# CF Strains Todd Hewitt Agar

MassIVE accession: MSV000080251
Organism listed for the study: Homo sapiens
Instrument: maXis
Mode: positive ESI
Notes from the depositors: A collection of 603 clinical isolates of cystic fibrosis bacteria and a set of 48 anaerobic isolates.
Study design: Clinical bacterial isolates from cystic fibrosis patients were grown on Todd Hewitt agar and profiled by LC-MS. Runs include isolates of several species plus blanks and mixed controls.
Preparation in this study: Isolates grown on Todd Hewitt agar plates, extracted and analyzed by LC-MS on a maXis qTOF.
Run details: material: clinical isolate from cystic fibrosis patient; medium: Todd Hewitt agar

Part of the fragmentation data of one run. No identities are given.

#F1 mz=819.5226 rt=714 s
815.052=12
754.547=13
753.534=17
752.537=57
751.533=100
751.021=13
750.302=14
684.456=13
654.501=13
654.334=14
568.474=13
550.587=12
537.303=22
385.747=14
322.206=12
314.227=16
270.976=12
259.077=12
255.150=14
239.089=12
235.156=13
206.133=13
200.127=17
175.132=14
158.124=12
157.125=13
117.092=12
99.088=17

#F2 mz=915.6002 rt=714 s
915.602=100
911.570=9
851.569=9
787.535=11
779.544=9
777.554=9
765.499=10
753.540=13
752.512=11
752.443=13
751.674=11
751.535=29
648.023=12
643.497=9
435.306=10
429.293=13
351.732=11
329.159=12
313.277=12
236.154=13
226.946=10
218.915=11
182.896=9
145.084=12
117.090=25
115.079=14
103.119=14
87.043=31

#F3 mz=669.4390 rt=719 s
669.433=100
667.434=14
666.552=21
652.358=18
590.966=13
578.524=17
577.543=20
577.523=14
577.509=14
566.363=12
531.318=12
504.882=13
503.462=12
481.446=14
414.314=12
367.284=15
339.284=16
319.217=12
291.190=16
281.293=12
258.160=14
219.095=21
203.129=12
161.129=13
156.097=14
126.054=17
97.066=13
87.043=14

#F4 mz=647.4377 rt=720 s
647.430=33
645.571=16
645.398=16
625.417=12
609.421=42
608.425=100
608.168=12
606.140=12
589.527=17
563.378=15
545.339=12
537.338=15
535.337=14
508.430=11
507.449=13
467.976=13
361.259=14
328.168=12
327.208=14
311.247=13
283.230=12
269.216=15
175.886=11
167.973=12
139.033=13
137.069=12
124.936=12
80.971=12

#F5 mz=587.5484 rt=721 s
587.547=100
585.535=18
544.392=11
539.468=14
536.863=14
532.383=11
531.374=15
484.963=21
475.328=14
474.314=27
429.767=12
418.338=11
418.248=27
405.268=13
360.288=12
353.236=11
345.415=10
335.162=14
307.237=11
294.275=12
293.219=11
287.740=12
285.234=12
237.139=13
226.946=10
180.105=10
173.089=16
157.119=13

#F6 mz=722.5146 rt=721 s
722.516=32
713.482=37
707.445=32
685.433=100
637.390=30
617.898=33
603.426=34
497.309=36
483.290=61
469.278=87
467.799=37
443.275=31
442.336=40
394.238=36
345.231=36
320.208=31
313.274=47
312.697=35
299.257=89
285.240=53
263.066=41
233.173=34
229.210=32
203.132=48
111.004=32
96.105=31
91.042=43
87.043=32

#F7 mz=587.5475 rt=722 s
587.549=100
585.519=8
584.371=6
552.029=7
531.378=9
530.365=6
516.813=7
478.057=8
476.324=7
475.315=8
474.318=6
461.426=7
459.330=7
434.858=7
432.205=9
421.322=7
362.190=9
359.355=10
313.273=7
295.199=10
284.294=9
280.093=12
239.230=8
237.107=8
213.013=7
212.100=10
208.173=10
162.040=11

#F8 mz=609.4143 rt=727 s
609.414=100
607.382=6
607.210=5
588.878=6
588.382=7
541.039=7
495.269=6
442.235=5
441.226=5
370.217=5
369.215=9
314.266=4
299.300=5
283.286=6
282.282=9
272.237=6
269.156=5
259.211=4
258.221=5
257.213=6
236.964=6
234.209=5
233.184=6
158.973=6
155.008=6
132.991=6
123.116=4
86.103=5

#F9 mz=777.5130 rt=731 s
774.172=10
725.508=10
716.721=10
711.519=13
710.518=48
709.518=100
677.430=11
674.256=9
640.513=12
630.964=9
615.584=10
523.317=12
522.331=9
487.318=10
444.167=9
383.270=9
341.182=12
339.282=10
308.998=9
273.188=11
261.162=11
242.296=11
233.172=9
226.951=11
218.996=9
131.036=11
123.113=9
84.923=9

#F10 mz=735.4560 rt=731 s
735.447=100
733.874=11
733.675=12
733.535=12
731.523=10
693.465=14
689.429=16
666.531=10
664.003=15
659.293=12
654.743=10
649.413=12
649.372=11
608.434=11
597.462=12
592.527=12
583.044=10
447.151=11
367.987=12
333.162=12
299.143=11
290.948=13
200.951=17
185.074=14
184.077=14
163.033=11
131.031=18
87.043=15

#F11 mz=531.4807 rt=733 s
531.481=100
529.462=14
529.428=8
529.372=8
529.302=11
528.450=9
487.353=8
461.962=17
444.242=10
426.297=10
420.978=10
417.234=9
395.958=10
393.806=11
350.300=9
345.044=11
283.291=9
244.998=9
227.961=8
226.948=14
213.015=14
203.064=10
176.072=10
160.039=12
158.961=11
138.124=8
134.995=14
107.078=9

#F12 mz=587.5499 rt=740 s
587.550=100
585.407=12
585.297=9
584.480=8
583.856=12
568.907=9
531.429=14
469.793=8
459.333=10
457.321=8
457.283=8
447.217=8
383.113=12
380.821=9
373.363=10
347.151=9
337.957=11
296.897=12
295.187=8
270.983=8
213.014=13
178.020=9
176.065=18
175.035=10
158.960=9
149.135=10
135.006=17
132.985=11

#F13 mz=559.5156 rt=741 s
559.515=100
557.561=7
557.489=10
557.432=8
557.293=9
536.356=11
516.318=10
515.323=9
495.266=9
487.295=10
458.273=7
457.279=7
418.318=8
399.236=9
325.319=8
304.976=7
298.897=8
273.022=9
226.955=8
225.037=8
204.080=8
190.896=7
177.169=9
176.064=8
172.029=7
158.962=7
135.012=8
46.974=8

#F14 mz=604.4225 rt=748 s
601.463=11
600.407=13
586.538=10
575.321=11
557.237=11
537.504=11
537.444=10
535.570=11
535.433=100
526.358=11
491.332=10
487.453=10
457.321=11
418.277=11
381.826=15
258.211=14
257.220=12
256.253=11
251.237=12
215.123=13
203.119=10
197.188=10
135.121=10
135.003=13
130.162=15
120.940=10
97.064=12
79.054=13

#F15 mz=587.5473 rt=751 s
587.547=100
585.518=9
585.301=12
584.498=9
584.388=9
578.554=8
578.276=8
539.450=8
534.783=9
530.491=8
513.273=10
474.327=11
459.324=17
452.957=9
446.397=10
416.981=8
364.918=8
334.243=8
317.199=8
316.325=13
308.287=7
284.828=9
284.278=7
226.961=9
184.888=9
164.928=8
162.048=11
135.001=10

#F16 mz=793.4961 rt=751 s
793.488=100
791.687=15
791.546=17
736.545=21
735.557=32
725.469=17
723.538=14
709.517=17
665.657=17
567.324=14
536.324=17
512.994=15
472.710=14
438.973=22
436.968=18
389.877=17
379.197=15
377.248=15
371.153=17
332.921=14
280.999=14
234.160=17
230.069=16
226.947=18
222.118=16
158.960=17
132.111=17
87.043=18

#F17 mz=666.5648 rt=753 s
663.454=48
592.387=38
591.389=33
591.319=32
578.521=38
578.454=32
577.518=100
536.386=35
535.291=31
515.329=31
411.350=39
410.319=84
390.101=31
367.278=34
342.275=35
340.776=32
339.292=31
313.316=38
283.264=41
255.150=32
219.077=37
203.124=33
177.163=31
126.138=31
116.077=33
109.100=37
106.039=35
95.108=42

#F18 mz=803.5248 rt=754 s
801.533=10
739.521=16
737.543=16
736.536=41
735.614=12
735.538=100
715.359=10
671.388=12
667.413=11
665.534=11
638.375=13
601.012=11
589.334=11
583.173=10
542.141=12
521.158=10
499.896=13
463.236=11
461.958=10
429.285=11
331.262=10
327.888=12
299.090=10
293.863=10
285.126=11
273.190=13
233.173=13
200.124=14

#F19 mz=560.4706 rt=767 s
558.559=69
558.489=51
558.437=47
557.517=60
556.686=32
541.172=69
536.866=41
536.346=88
516.334=42
515.851=100
515.368=51
515.331=51
505.335=36
504.884=49
460.180=32
459.287=59
458.421=75
457.268=52
282.276=62
261.222=52
239.031=34
179.180=63
133.083=77
118.090=51

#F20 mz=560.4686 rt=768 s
558.449=22
557.446=21
542.700=38
517.871=26
516.416=22
516.339=27
516.307=31
515.368=22
515.332=100
515.301=31
457.270=31
439.855=39
345.208=20
296.191=25
191.176=37
154.078=39
87.043=37

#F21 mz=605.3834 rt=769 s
605.380=12
603.493=13
603.406=33
602.448=10
602.000=9
558.395=13
543.274=9
541.279=11
539.390=10
538.402=54
537.477=15
537.398=100
465.445=10
463.868=10
356.208=14
355.084=16
341.197=11
295.206=12
271.232=8
267.005=14
265.253=8
257.207=12
252.267=10
243.189=11
224.205=10
143.020=12
142.028=13
97.097=9

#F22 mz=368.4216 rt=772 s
368.418=100
366.367=11
350.255=12
349.321=8
334.098=11
326.328=8
325.327=8
324.322=25
268.307=8
165.075=10
161.042=9
109.101=6
100.860=6

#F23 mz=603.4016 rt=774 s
603.400=74
601.601=15
601.367=16
600.490=14
565.422=13
543.424=11
538.393=41
537.992=17
537.448=15
537.386=100
537.135=14
535.372=19
521.199=14
468.165=15
405.384=11
387.315=16
387.237=12
351.245=16
327.222=12
315.972=17
301.005=14
273.154=17
271.213=15
257.207=11
243.851=19
187.099=14
162.050=20
117.979=14

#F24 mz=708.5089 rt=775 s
706.518=9
665.456=33
664.453=29
663.455=73
610.401=10
609.394=16
608.393=23
607.389=100
607.268=10
553.375=10
553.331=24
552.331=47
551.326=71
507.877=10
497.278=19
496.336=12
496.269=20
495.587=15
495.264=48
487.201=10
439.202=14
438.389=13
411.243=11
333.874=13
283.252=12
229.140=13
221.111=10
115.079=12

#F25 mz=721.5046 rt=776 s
707.440=10
686.979=8
685.434=100
666.460=7
664.466=8
663.457=7
650.409=8
621.766=6
608.387=7
607.394=7
587.470=8
551.321=10
539.855=7
538.401=11
537.403=15
533.339=8
462.246=7
365.209=6
333.181=7
243.089=6
233.175=8
229.149=7
206.138=7
203.124=10
197.117=6
134.092=8
131.035=7
87.045=7

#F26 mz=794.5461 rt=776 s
791.575=16
737.521=10
725.548=9
724.532=9
723.523=14
666.448=10
664.456=47
663.453=100
609.387=13
608.401=56
607.504=11
607.390=86
606.788=10
606.607=10
552.325=33
551.325=45
537.393=23
529.421=9
495.264=18
488.360=10
487.820=13
439.217=9
185.125=9
132.101=23
131.161=10
130.159=10
130.086=10
86.099=14

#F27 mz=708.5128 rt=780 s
708.518=13
688.466=5
665.459=8
664.459=37
663.453=76
662.332=3
609.397=13
608.393=32
607.527=4
607.392=100
583.748=3
575.459=3
553.339=10
552.432=4
552.335=28
551.328=81
551.155=4
514.494=3
496.268=13
495.337=3
495.267=44
487.313=4
451.853=4
440.209=6
439.204=6
415.233=3
368.866=3
358.212=4

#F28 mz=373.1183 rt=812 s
299.084=14
285.992=14
283.262=15
281.063=46
275.860=13
269.166=15
268.951=14
251.038=13
247.967=13
244.275=16
237.996=16
231.960=14
226.949=16
225.042=24
223.890=12
207.033=100
206.993=15
205.021=18
202.035=14
196.944=13
189.021=57
176.899=13
173.016=16
158.968=15
150.966=13
134.968=15
131.002=41
80.976=13
